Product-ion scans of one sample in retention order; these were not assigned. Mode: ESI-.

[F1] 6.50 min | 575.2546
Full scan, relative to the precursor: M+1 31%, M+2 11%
mz[575.256] = 100; mz[277.187] = 16

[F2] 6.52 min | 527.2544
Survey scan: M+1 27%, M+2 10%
mz[527.252] = 100

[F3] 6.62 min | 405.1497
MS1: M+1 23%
mz[212.076] = 100; mz[213.077] = 9

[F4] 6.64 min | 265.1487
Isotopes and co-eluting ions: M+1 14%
mz[265.149] = 100

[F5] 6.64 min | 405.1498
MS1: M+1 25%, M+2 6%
mz[212.075] = 100; mz[213.078] = 11

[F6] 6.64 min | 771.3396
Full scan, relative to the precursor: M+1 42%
mz[265.109] = 100; mz[145.051] = 24; mz[205.085] = 12; mz[266.113] = 9

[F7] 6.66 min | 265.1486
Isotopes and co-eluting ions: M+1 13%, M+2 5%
mz[265.147] = 100

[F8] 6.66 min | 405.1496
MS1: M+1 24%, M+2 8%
mz[212.075] = 100; mz[213.078] = 15; mz[148.112] = 4

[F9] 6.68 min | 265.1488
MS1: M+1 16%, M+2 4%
mz[265.148] = 100

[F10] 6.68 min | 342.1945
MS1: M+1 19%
mz[268.121] = 100; mz[242.142] = 34; mz[269.123] = 23; mz[225.113] = 17; mz[238.128] = 17

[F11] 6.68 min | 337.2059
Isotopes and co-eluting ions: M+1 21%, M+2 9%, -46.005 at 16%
mz[337.203] = 100

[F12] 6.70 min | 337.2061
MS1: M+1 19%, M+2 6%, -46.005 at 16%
mz[337.207] = 100

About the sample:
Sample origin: Asparagopsis taxiformis
Instrument: Bruker timsTOF
Study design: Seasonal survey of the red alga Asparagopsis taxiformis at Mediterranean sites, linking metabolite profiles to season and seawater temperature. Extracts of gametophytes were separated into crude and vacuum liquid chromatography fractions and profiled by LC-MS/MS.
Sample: time: Winter; sampling year: 2023; material: gametophyte thalli; sample source: sample; month: 2
Dataset: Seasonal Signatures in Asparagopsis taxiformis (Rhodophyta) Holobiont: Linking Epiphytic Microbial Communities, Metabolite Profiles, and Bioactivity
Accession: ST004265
